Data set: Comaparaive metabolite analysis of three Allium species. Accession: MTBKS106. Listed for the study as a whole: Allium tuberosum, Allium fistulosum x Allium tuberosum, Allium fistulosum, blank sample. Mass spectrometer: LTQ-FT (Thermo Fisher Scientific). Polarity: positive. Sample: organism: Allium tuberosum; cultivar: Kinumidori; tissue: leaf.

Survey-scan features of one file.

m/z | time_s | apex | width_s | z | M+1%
1008.653 | 2794 | 2.7e4 | 31 | - | -
1278.716 | 2796 | 3.5e4 | 77 | - | -
610.296 | 2796 | 2.8e4 | 15 | - | -
674.443 | 2796 | 2.7e4 | 11 | - | -
966.558 | 2796 | 2.4e4 | 69 | - | -
249.206 | 2798 | 3.2e4 | 78 | - | -
235.183 | 2800 | 8.3e4 | 11 | - | -
954.594 | 2800 | 3.1e4 | 94 | - | -
602.431 | 2802 | 7.3e4 | 11 | - | -
618.431 | 2802 | 6.9e4 | 13 | - | -
565.406 | 2802 | 5.3e4 | 11 | - | -
658.411 | 2802 | 3.1e4 | 13 | - | -
583.407 | 2802 | 2.9e4 | 9 | - | -
464.125 | 2803 | 5.4e4 | 15 | - | -
465.135 | 2803 | 4.0e4 | 33 | - | -
315.094 | 2803 | 3.0e4 | 13 | - | -
700.458 | 2807 | 3.2e4 | 11 | - | -
445.121 | 2807 | 2.2e4 | 9 | - | -
1124.649 | 2807 | 2.2e4 | 26 | - | -
522.136 | 2807 | 2.1e4 | 53 | - | -
815.218 | 2809 | 2.0e4 | 20 | - | -
463.138 | 2811 | 1.2e5 | 27 | - | -
591.490 | 2811 | 2.2e4 | 47 | - | -
235.183 | 2813 | 7.5e4 | 7 | - | -
758.550 | 2813 | 2.3e4 | 56 | - | -
667.165 | 2816 | 2.0e4 | 81 | - | -
1072.244 | 2818 | 3.4e4 | 13 | 3 | 100
540.606 | 2818 | 1.8e4 | 18 | - | -
565.406 | 2820 | 5.9e4 | 11 | - | -
932.636 | 2820 | 5.5e4 | 42 | 1 | 56
1071.911 | 2820 | 4.9e4 | 9 | - | -
378.029 | 2822 | 4.6e4 | 13 | - | -
327.272 | 2822 | 2.7e4 | 27 | - | -
810.940 | 2822 | 2.2e4 | 60 | - | -
555.167 | 2822 | 2.2e4 | 31 | - | -
568.184 | 2826 | 2.4e4 | 30 | - | -
694.469 | 2826 | 2.1e4 | 14 | - | -
634.411 | 2826 | 1.8e4 | 9 | - | -
378.040 | 2827 | 5.2e4 | 7 | - | -
557.173 | 2827 | 2.3e4 | 24 | - | -
635.434 | 2829 | 1.0e5 | 65 | - | -
481.158 | 2829 | 2.8e4 | 81 | - | -
652.422 | 2829 | 2.0e4 | 9 | - | -
379.039 | 2833 | 1.2e5 | 30 | - | -
345.283 | 2833 | 3.2e4 | 12 | - | -
380.029 | 2833 | 2.9e4 | 37 | - | -
315.094 | 2833 | 2.9e4 | 23 | - | -
389.113 | 2834 | 1.3e5 | 31 | - | -
1077.243 | 2834 | 3.2e4 | 12 | - | -
271.556 | 2834 | 1.9e4 | 17 | - | -
463.137 | 2836 | 1.2e5 | 25 | - | -
839.502 | 2836 | 7.3e4 | 110 | 1 | 50
812.425 | 2836 | 1.8e4 | 55 | - | -
381.036 | 2838 | 4.9e4 | 33 | - | -
810.888 | 2838 | 2.1e4 | 28 | - | -
465.135 | 2839 | 4.5e4 | 28 | - | -
390.113 | 2839 | 3.5e4 | 38 | - | -
1140.701 | 2839 | 1.9e4 | 34 | - | -
667.312 | 2841 | 9.7e4 | 10 | 1 | 27
660.398 | 2841 | 6.8e4 | 10 | 1 | 37
378.040 | 2841 | 5.8e4 | 73 | - | -
464.124 | 2841 | 5.1e4 | 10 | - | -
651.338 | 2841 | 4.7e4 | 10 | - | -
382.030 | 2841 | 3.2e4 | 115 | - | -
646.383 | 2841 | 2.9e4 | 7 | - | -
541.283 | 2841 | 2.5e4 | 38 | - | -
779.570 | 2841 | 2.0e4 | 49 | - | -
371.102 | 2843 | 6.8e4 | 60 | - | -
739.514 | 2843 | 3.9e4 | 84 | - | -
662.442 | 2844 | 8.8e4 | 12 | 1 | 32
704.489 | 2844 | 5.5e4 | 10 | - | -
308.001 | 2844 | 4.9e4 | 28 | - | -
628.185 | 2844 | 3.7e4 | 63 | - | -
482.155 | 2844 | 2.2e4 | 77 | - | -
470.358 | 2844 | 2.0e4 | 33 | - | -
1243.714 | 2844 | 1.9e4 | 40 | - | -
816.216 | 2844 | 1.8e4 | 12 | - | -
537.160 | 2846 | 5.9e4 | 133 | - | -
309.998 | 2846 | 4.3e4 | 107 | - | -
280.249 | 2846 | 1.9e4 | 74 | - | -
740.526 | 2846 | 1.9e4 | 56 | - | -
538.142 | 2848 | 3.5e4 | 122 | - | -
811.405 | 2848 | 2.9e4 | 61 | - | -
839.387 | 2848 | 2.8e4 | 8 | - | -
636.437 | 2851 | 4.2e4 | 65 | - | -
266.233 | 2851 | 1.9e4 | 52 | - | -
467.125 | 2853 | 3.3e4 | 33 | - | -
1123.722 | 2853 | 2.5e4 | 32 | 1 | 58
818.417 | 2853 | 2.5e4 | 54 | - | -
906.553 | 2853 | 2.2e4 | 10 | - | -
555.168 | 2853 | 2.1e4 | 130 | - | -
958.652 | 2853 | 1.9e4 | 33 | - | -
540.949 | 2854 | 6.0e4 | 89 | - | -
298.274 | 2854 | 4.4e4 | 13 | - | -
465.122 | 2854 | 3.0e4 | 35 | - | -
810.438 | 2854 | 3.0e4 | 84 | - | -
380.037 | 2854 | 2.6e4 | 13 | - | -
569.192 | 2856 | 3.3e4 | 129 | - | -
311.995 | 2856 | 1.9e4 | 50 | - | -
617.517 | 2857 | 2.5e4 | 46 | - | -
